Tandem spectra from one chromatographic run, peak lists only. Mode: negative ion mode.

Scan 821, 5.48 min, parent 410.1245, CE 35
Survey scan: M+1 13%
62.9627	17
80.9728	3
198.9550	1
199.0367	100
199.1083	1

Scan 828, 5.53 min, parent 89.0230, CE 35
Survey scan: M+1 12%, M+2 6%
55.0736	6
56.0626	7
59.0124	21
72.9912	7
74.9893	100
75.9607	10

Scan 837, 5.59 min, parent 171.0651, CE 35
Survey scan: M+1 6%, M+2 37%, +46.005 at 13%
58.0285	4
71.0123	4
78.9577	4
111.0552	6
111.0804	4
127.0500	4
129.0545	4
154.9463	100
155.0453	11
155.9457	9

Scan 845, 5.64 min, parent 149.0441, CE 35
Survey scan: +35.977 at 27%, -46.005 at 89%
56.7750	36
58.0103	35
60.6991	41
74.7340	38
108.0192	100
132.2964	43
136.0154	39

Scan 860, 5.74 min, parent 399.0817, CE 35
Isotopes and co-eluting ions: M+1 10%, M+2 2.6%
62.9627	15
80.9730	2
198.9634	2
198.9979	1
199.0367	100
199.0666	1
199.1185	1

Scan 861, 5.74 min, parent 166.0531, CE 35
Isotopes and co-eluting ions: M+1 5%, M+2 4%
68.9943	4
79.9559	35
80.9637	3
122.0315	1
122.9662	1
140.9765	1
166.0531	100

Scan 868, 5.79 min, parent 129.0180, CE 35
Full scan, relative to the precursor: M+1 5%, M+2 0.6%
51.9544	24
57.0331	29
70.0284	87
87.0437	75
88.0390	100
102.0182	32

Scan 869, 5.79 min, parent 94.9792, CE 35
76.9686	100
94.9792	49

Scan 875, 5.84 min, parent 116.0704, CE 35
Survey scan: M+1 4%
59.0122	1
60.9918	4
72.0440	2
72.9682	2
73.0281	3
98.0233	3
99.0074	1
99.9245	5
116.0703	100

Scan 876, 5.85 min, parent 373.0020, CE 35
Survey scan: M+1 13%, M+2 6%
62.9627	19
80.9733	4
85.0279	1
129.0179	4
198.9525	5
198.9997	1
199.0367	100
199.0663	1
199.1178	1
216.9642	1

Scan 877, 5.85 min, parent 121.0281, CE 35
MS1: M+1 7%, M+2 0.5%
78.0682	2
79.9557	3
93.0331	8
94.9915	5
121.0282	100

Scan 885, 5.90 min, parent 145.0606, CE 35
56.9945	100
60.9917	18
71.0125	15
74.0233	18
83.0487	14
84.0439	11
100.9844	19
101.0227	13
101.0593	33
145.0602	10

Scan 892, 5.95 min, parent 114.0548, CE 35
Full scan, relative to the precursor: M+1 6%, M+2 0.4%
66.0336	2
71.0125	2
86.0232	1
114.0547	100

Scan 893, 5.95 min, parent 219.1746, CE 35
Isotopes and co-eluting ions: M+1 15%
114.0547	1
219.1747	100

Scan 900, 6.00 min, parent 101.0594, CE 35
57.0332	47
59.0126	57
59.0236	24
60.0077	100

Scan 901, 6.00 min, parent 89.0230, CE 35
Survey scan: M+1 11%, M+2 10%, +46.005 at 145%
50.8314	5
57.6557	6
59.0125	15
59.4462	8
74.7523	7
74.9894	100
75.9611	11

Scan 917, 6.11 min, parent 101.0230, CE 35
56.9944	100
57.0332	4
60.9917	51
71.0124	2
73.0281	4
78.0065	2
83.0123	2
99.0412	6

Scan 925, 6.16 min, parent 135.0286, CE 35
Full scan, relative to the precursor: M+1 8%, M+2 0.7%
59.0125	4
71.0125	3
72.9917	15
75.0074	100
76.0107	3
87.0073	1
89.0231	3
90.9699	1
117.0180	9
135.0285	72

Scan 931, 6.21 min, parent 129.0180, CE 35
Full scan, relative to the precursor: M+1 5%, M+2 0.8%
57.0332	25
58.0283	5
58.9925	100
59.0126	3
67.0175	54
68.9943	87
85.0281	27
87.0076	4
114.0101	3
129.0176	10

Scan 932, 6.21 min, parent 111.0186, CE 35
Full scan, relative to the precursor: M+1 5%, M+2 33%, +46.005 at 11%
58.4663	11
67.5485	8
73.2093	10
83.0125	17
85.5379	11
85.7216	10
88.4696	11
111.0186	100

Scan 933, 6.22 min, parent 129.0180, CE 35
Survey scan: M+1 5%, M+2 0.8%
59.0123	7
70.0283	27
72.9917	17
83.0370	5
86.0234	12
87.0439	16
88.0390	100
90.9698	5
102.0180	6
114.0183	81

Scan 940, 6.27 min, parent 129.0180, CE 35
58.0284	27
59.0124	31
66.9414	17
87.0439	23
88.0390	100
90.9699	20
107.9722	15

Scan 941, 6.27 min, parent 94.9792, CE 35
76.9483	1
76.9686	100
94.9792	45

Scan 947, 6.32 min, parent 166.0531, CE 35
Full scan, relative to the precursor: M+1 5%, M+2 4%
68.9943	5
79.9349	1
79.9559	36
80.9637	3
122.0314	1
122.9660	1
124.0056	1
124.0139	1
166.0531	100

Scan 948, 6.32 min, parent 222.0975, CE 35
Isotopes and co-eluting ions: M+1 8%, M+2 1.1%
57.0332	9
59.0125	9
59.9839	10
60.9917	100
71.0125	13
73.0281	37
83.0125	5
87.0074	7
101.0230	33
130.0495	11

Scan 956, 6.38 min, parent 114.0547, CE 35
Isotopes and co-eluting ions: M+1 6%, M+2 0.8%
62.0514	1
66.0334	1
68.9943	2
71.0124	18
71.0489	1
76.9522	1
86.0231	1
93.1106	1
111.8654	1
114.0547	100

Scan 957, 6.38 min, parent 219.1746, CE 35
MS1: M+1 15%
60.9917	3
94.9790	1
148.9995	1
157.0109	1
219.1747	100

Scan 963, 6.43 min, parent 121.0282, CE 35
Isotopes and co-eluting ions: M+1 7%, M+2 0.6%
93.0331	16
94.9915	9
108.0201	3
121.0281	100

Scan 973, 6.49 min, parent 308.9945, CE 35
59.0124	2
72.9917	2
75.0073	17
89.0231	3
117.0180	2
134.9902	1
135.0285	100
135.0731	2

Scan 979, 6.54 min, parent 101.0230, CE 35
55.0523	1
56.9944	100
60.9917	56
64.0725	1
71.0125	2
73.0280	2
99.0412	2
101.0231	2

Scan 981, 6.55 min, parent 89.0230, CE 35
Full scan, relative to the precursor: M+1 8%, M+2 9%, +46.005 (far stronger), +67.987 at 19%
59.0124	14
74.9893	100
75.9607	12
82.9637	7

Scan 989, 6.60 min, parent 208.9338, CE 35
57.0333	16
72.9917	45
75.0076	11
80.9154	56
87.0074	51
127.0248	10
135.0290	19
154.9461	100
172.9565	95
173.0930	24

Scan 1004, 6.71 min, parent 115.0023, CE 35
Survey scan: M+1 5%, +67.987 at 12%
68.9944	1
71.0124	100
71.0489	1
72.0157	1
115.0024	10

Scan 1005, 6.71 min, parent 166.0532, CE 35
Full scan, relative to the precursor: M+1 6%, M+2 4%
68.9944	8
75.0073	1
79.9559	38
79.9766	1
80.9637	3
92.9266	1
96.0189	1
122.0317	1
124.0139	5
166.0531	100

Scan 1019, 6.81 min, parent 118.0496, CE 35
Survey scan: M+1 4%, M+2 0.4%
71.0125	4
72.0077	99
73.0111	1
74.0233	100
74.9605	3
75.0266	1
118.0496	44

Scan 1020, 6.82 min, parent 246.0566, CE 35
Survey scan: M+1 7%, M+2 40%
60.9918	2
79.9560	5
101.0231	1
102.0263	2
120.0367	1
152.0383	2
153.9984	2
166.0532	83
196.0639	100
196.1366	1

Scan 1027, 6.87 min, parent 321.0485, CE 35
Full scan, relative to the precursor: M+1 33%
78.9576	98
80.9154	100
87.0073	14
95.9928	7
96.9681	31
125.0346	50
176.9950	25
195.0051	50
195.0713	7
203.8623	9

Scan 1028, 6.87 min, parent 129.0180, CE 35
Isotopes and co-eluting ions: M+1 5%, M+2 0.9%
74.0235	49
85.0647	42
87.0439	100
87.0552	78
88.0389	31
91.9124	28
122.1069	28

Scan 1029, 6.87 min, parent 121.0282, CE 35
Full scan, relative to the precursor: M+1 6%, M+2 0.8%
59.9851	3
61.9872	3
76.9577	8
90.0487	3
93.0335	9
94.9918	7
96.9336	3
121.0281	100

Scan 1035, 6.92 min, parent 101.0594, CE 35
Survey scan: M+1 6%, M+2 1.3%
57.0309	4
57.0332	32
59.0125	31
59.0237	11
59.0488	5
60.0077	100

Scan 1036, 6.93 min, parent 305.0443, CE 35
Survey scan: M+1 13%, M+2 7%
74.0233	19
92.9266	8
94.9236	100
99.0551	16
128.0341	44
135.0558	7
143.0450	82
160.0069	11
166.0695	7
179.0454	13

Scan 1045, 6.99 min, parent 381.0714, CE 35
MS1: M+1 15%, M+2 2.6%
62.9627	36
80.9732	8
124.0060	7
237.1230	6
269.0789	3
299.0889	11
317.1001	100
345.0491	5
363.0609	36
381.0720	2

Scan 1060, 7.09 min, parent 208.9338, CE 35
57.0332	17
72.9917	100
75.0073	9
87.0072	88
91.0022	15
99.0074	9
124.0061	17
129.0182	21
154.9463	64
172.9565	44

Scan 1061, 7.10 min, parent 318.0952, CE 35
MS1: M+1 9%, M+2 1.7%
60.9917	24
78.9576	46
96.9682	9
124.9995	32
152.9946	26
171.0051	100
181.0259	5
182.0576	12
197.0209	25
226.0478	10

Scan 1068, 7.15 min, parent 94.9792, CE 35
76.9686	100
94.9792	47

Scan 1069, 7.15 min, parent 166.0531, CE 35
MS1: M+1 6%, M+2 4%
68.9943	9
79.9559	33
80.9637	3
88.0391	1
122.0316	1
126.0017	1
166.0531	100

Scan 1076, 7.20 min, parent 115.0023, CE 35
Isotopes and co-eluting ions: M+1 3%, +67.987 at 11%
71.0124	100
71.0488	1
72.0159	2
115.0023	11

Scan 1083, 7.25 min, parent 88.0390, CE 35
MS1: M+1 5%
88.0173	2
88.0390	100
88.0637	1

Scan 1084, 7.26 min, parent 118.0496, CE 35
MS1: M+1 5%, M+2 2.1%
71.0124	14
72.0077	97
73.0114	2
74.0233	100
100.9770	2
118.0496	44

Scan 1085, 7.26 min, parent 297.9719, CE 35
79.9559	5
123.9698	2
124.0060	100
124.0384	1

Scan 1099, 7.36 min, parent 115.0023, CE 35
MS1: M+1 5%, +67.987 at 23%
60.9918	75
72.0077	72
72.9684	29
72.9918	9
73.0281	100
74.0232	76
99.0077	10

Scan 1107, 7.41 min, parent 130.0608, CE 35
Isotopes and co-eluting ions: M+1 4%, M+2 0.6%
70.0284	2
72.0077	1
88.0143	1
88.0390	100
88.0606	2
89.0422	2
95.0237	2
113.0343	5
114.0183	8

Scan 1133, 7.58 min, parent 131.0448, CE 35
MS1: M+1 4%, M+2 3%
79.9346	40
80.9638	44
81.9686	37
90.9699	100
116.0234	66

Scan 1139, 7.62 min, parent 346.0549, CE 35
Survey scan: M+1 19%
78.9576	100
78.9779	2
96.9682	34
124.0060	3
134.0458	14
138.9787	2
150.9790	5
192.9900	1
211.0003	3
346.0547	4

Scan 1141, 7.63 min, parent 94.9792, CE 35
76.9483	1
76.9686	100
94.9792	47

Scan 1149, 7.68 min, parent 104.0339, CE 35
60.0077	100
63.9126	2
72.0077	57
74.0233	65
104.0338	43

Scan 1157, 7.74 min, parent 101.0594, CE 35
56.9944	7
57.0332	45
59.0125	39
59.0236	14
59.0489	7
60.0077	100
72.0077	61
73.0282	10
74.0233	59
84.9508	6

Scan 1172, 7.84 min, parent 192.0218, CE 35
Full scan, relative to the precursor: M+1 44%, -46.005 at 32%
71.0125	51
72.9917	69
85.0280	39
86.0316	54
87.0075	31
101.0230	40
103.0023	51
112.0109	59
113.0141	100
113.0231	49

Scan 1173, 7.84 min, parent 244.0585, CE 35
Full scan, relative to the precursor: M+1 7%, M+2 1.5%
60.9917	63
78.9368	1
78.9576	100
95.9604	28
96.9682	69
96.9931	2
122.9839	26
138.9789	4
152.0106	20

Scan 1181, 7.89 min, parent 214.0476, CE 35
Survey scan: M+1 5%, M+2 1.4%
78.9373	1
78.9576	59
139.9625	1
140.0104	100
140.0334	1
140.0520	2
152.9946	24
171.0049	2
214.0478	40

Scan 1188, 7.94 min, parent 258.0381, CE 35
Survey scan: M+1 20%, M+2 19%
78.9574	5
102.0547	30
110.9841	7
128.0339	40
146.0446	100

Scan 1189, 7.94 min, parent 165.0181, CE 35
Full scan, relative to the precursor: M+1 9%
68.9943	100
78.9576	60
79.9559	20
80.9554	2
81.9517	2
95.9603	10
96.9685	6
100.0392	14
119.1374	2
140.0322	3

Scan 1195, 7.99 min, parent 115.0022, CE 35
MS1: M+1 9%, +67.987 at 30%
59.0039	3
59.0124	4
68.9941	9
71.0125	100
71.0487	8
72.0159	5
85.9780	3
96.9680	4
98.0236	5
115.0025	7

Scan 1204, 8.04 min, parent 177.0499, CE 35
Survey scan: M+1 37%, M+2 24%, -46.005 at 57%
72.9924	37
87.0072	67
90.9222	61
108.9329	62
124.9177	43
136.0396	100
161.0445	54

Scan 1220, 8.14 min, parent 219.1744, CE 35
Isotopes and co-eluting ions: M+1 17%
219.0911	2
219.1399	1
219.1746	100
219.2196	1
219.2475	1
219.2710	1

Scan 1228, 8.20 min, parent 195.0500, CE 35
71.0124	13
72.9915	11
75.0074	100
78.9576	13
87.0074	18
99.0073	12
129.0182	46
151.0396	9
177.0389	19
195.0498	64

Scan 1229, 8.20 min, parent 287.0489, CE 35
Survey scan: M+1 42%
82.8969	2
88.0391	18
104.0340	3
114.0193	2
115.0026	5
121.1182	2
131.9890	3
132.0288	100
254.8763	2

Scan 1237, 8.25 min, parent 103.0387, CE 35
50.0185	4
57.0332	36
59.0125	41
59.0237	12
59.0489	7
59.9704	5
60.0077	100
72.0077	19
74.0234	17

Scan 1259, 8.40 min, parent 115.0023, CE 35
59.0123	14
68.9944	10
70.0558	11
71.0124	100
71.0487	16
72.0156	5
115.0022	13

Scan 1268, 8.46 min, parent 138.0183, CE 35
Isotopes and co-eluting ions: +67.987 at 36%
73.0280	14
74.9923	44
75.8986	9
78.9576	100
107.0817	9
110.8731	10
133.1062	10

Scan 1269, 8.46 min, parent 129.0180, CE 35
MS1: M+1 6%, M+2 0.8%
59.0125	1
71.0124	11
72.0077	2
87.0438	4
88.0390	100
88.0606	2
114.0183	6
115.0023	28

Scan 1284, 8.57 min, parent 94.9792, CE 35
76.9686	100
76.9888	1
77.9681	1
94.9792	53

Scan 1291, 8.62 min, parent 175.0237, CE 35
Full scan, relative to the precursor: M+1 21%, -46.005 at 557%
69.0331	13
78.9575	2
85.0280	4
86.9852	1
87.0074	100
87.0275	2
88.0107	7
113.0231	8
114.0260	1
175.0240	2

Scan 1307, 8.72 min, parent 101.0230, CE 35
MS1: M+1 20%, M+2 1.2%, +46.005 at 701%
55.0175	2
56.9944	100
57.0332	4
60.9917	59
71.0124	3
73.0280	4
99.0413	5
101.0231	15

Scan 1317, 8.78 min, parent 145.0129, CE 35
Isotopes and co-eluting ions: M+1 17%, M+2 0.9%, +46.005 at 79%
56.9944	3
57.0332	10
71.0124	4
73.0281	12
83.0123	3
99.0073	2
101.0230	100
102.0264	9
102.0547	2
145.0132	9

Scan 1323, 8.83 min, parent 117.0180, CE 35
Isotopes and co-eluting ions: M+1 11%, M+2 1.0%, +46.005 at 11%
60.9917	9
71.0126	1
72.0078	1
72.9684	4
73.0281	100
74.0314	4
74.9925	2
99.0073	9
117.0179	25

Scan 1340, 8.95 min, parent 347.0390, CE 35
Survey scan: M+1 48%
78.9576	100
96.9682	42
102.0322	4
123.0187	5
134.1512	3
135.0297	21
211.0011	4
283.9090	6
305.8529	4
325.8492	4

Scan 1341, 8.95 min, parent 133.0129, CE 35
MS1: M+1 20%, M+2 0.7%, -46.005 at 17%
71.0124	43
72.0157	4
72.9916	9
89.0231	9
89.0424	2
90.9699	3
115.0023	100
115.0338	2
116.0055	13
133.0128	41

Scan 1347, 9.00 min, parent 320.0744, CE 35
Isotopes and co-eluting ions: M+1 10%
67.0286	2
78.9576	100
83.0928	2
96.9682	48
101.0230	2
110.0347	4
138.9790	7
140.0104	4
150.9793	3
211.0002	2

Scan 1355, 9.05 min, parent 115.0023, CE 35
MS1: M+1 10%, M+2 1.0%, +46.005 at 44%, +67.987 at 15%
56.8976	2
68.9944	3
71.0124	100
71.0488	7
72.0156	4
82.0073	3
92.9136	3
115.0029	16

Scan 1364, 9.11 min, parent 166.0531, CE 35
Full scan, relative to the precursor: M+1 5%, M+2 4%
68.9943	15
79.9559	36
80.9638	6
94.0285	1
121.0279	1
122.0231	2
122.0314	4
122.9660	1
123.0187	1
166.0530	100

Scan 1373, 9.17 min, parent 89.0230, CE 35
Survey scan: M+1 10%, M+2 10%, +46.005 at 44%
59.0123	17
60.0225	6
74.9894	100
75.9610	10
84.9679	8

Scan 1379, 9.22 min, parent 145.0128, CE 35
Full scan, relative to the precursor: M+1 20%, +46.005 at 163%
56.9944	49
73.0279	9
74.0232	23
83.0485	8
100.9843	10
101.0230	100
101.0592	11
102.0261	6
102.0546	7
145.0128	11

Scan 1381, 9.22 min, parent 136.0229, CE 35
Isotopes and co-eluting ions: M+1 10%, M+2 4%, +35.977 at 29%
73.0191	30
74.0226	15
74.9984	5
78.9576	31
91.0297	4
96.9683	4
109.9406	5
118.0124	100
119.0155	6
136.0228	43

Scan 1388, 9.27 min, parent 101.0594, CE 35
57.0332	23
59.0125	100
59.0488	7
60.0077	38
72.0080	3
73.0276	3

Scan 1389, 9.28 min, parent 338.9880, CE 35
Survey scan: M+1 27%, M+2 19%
78.9576	100
96.9681	19
148.8207	5
150.9794	5
168.9896	66
214.1376	4
223.9576	4
337.2386	4

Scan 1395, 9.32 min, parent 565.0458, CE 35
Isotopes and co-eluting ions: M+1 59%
78.9576	100
96.9682	63
111.0189	6
158.9243	16
211.0008	13
241.0109	23
272.9572	19
280.0225	7
323.0281	50
384.9826	11

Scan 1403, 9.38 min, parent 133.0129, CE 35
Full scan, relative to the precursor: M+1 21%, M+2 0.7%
71.0124	44
72.0159	3
72.9917	8
87.0075	1
89.0231	8
114.9665	1
115.0023	100
115.0339	2
116.0057	12
133.0128	43

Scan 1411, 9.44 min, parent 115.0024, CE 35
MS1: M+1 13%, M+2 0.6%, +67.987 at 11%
55.9255	2
60.0687	3
68.9944	6
71.0124	100
71.0490	4
72.0161	8
72.0443	3
89.9546	3
115.0026	10

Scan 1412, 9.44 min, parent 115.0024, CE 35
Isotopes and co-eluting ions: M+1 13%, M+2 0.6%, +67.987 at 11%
59.0125	8
60.9918	100
72.0078	10
72.0157	9
72.9683	26
73.0193	16
73.0281	87
74.0232	11
74.9925	14
99.0074	12

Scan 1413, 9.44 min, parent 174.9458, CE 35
78.9576	100
80.9619	2
105.0179	4
106.9271	1
128.9962	1
158.9241	23

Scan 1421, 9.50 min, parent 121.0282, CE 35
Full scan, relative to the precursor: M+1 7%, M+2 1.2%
79.9561	5
93.0331	16
94.9916	17
95.8573	4
121.0281	100

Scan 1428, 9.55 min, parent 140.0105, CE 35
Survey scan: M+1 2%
60.9638	1
73.0282	2
74.9923	7
78.9576	100
78.9782	2
95.0238	2
96.0193	2
96.0270	4
122.9056	21
140.0103	8

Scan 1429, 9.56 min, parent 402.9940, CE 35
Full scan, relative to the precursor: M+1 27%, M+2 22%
78.9576	100
96.9682	10
111.0187	44
135.0289	6
158.9241	90
192.9898	3
272.9571	20
305.0187	4
323.0278	6
384.9819	8

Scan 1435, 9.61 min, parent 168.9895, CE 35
71.0125	5
78.9576	100
96.9682	39
97.0281	35
103.8799	4
103.8872	5
125.0960	10

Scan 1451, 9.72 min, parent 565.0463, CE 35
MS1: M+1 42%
78.9576	100
96.9682	63
111.0187	10
150.9798	8
158.9240	20
211.0001	16
241.0117	19
272.9579	15
280.0221	8
323.0280	47

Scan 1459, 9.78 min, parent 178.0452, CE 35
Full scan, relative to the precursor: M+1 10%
78.9576	56
87.0075	41
90.9223	81
108.9327	100
115.8556	15
125.0232	19
134.9118	25
135.0188	17
136.0420	41
161.0445	42

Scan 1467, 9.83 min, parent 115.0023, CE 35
68.9944	18
71.0125	100
71.0488	13
72.0442	6

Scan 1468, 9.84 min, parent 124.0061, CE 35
79.9560	32
124.0060	100

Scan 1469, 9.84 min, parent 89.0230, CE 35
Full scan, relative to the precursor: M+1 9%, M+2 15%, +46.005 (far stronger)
59.0124	20
72.9049	7
74.9894	100
75.9607	16

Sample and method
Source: Mus musculus
Instrument: Thermo Q Exactive Orbitrap
Material: fetal brain
Treatment: 13C-glucose infusion of dam for 3 hours
Genotype: wild type dam
Time: embryonic day 10
Health: normal pregnancy (euglycemic)
Sample: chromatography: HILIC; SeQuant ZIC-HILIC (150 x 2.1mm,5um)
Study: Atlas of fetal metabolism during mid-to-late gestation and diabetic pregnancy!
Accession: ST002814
